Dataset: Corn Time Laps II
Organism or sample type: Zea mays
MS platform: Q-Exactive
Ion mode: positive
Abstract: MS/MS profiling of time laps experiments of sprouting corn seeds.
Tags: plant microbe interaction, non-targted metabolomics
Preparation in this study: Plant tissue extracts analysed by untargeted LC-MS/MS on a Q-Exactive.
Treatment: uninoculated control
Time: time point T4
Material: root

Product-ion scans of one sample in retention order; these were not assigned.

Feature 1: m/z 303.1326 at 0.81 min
303.1315 999
285.1203 65
285.0935 23
244.0580 274
231.0503 21
213.0392 53
158.0572 18
127.0392 25
109.0285 25
101.0598 284
100.0757 675
99.0440 49
85.0284 27
81.0336 59

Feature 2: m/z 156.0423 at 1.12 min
156.0423 999
130.0635 119
115.0949 33
114.0549 64
110.0714 308
99.0242 16

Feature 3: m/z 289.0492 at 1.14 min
289.0491 22
279.0650 346
261.0546 999
244.0277 19
243.0430 64
235.0758 80
233.0600 38
222.0435 23
217.0651 197
215.0495 84
206.0489 30
192.0332 122
174.0229 69
84.9598 40

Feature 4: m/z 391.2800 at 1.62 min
372.0100 23
269.0434 24
257.1794 21
212.0553 82
194.0450 237
167.0338 100
166.0501 38
149.0235 999
91.8593 19
89.0622 17
86.0403 20

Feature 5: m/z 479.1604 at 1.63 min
317.1030 252
317.0640 362
289.1073 190
287.0904 192
272.0684 332
228.0124 926
227.0206 218
226.0174 436
177.0547 642
165.0549 530
153.0547 716
149.0600 999
137.0599 391
125.0599 157

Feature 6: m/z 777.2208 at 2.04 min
242.0660 193
224.0556 949
212.0555 336
196.0605 590
194.0449 999
181.0370 125
166.0500 871
153.0545 56
138.0550 41
137.0472 59
123.0440 54
122.0601 25
110.0601 47
95.0491 34

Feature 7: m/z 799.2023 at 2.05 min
426.1011 999
409.0994 27
396.0906 126
246.0366 23
231.0477 422
224.0552 18
218.0430 27
203.0527 167
202.0474 13
191.0555 133
190.0476 14
185.0423 710
169.0477 26
113.0210 13

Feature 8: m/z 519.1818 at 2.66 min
443.1066 72
313.0702 181
295.0602 61
283.0598 67
226.0721 85
208.0605 120
195.0528 185
194.0449 256
180.0653 47
166.0500 999
165.0427 73
127.0389 124
109.0285 78
85.0286 98

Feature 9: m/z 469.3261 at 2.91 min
469.3282 999
427.1802 65
193.8487 51
123.1167 102
102.0914 767

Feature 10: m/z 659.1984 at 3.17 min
497.1461 245
331.0812 999
329.0657 104
316.0560 28
315.0504 68
91.9324 14

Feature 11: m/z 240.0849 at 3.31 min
240.0844 175
210.1937 25
180.0639 31
172.0969 999
158.0813 338
131.8413 23
121.9356 19
108.9880 20
87.0442 625
86.0604 27

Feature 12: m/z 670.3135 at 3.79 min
462.1914 493
351.0869 408
325.1069 999
323.0898 64
307.0960 463
297.1106 31
293.0808 213
292.0722 46
265.0860 115
237.0907 34
233.0601 45
201.0550 112
138.0912 38
121.0650 136
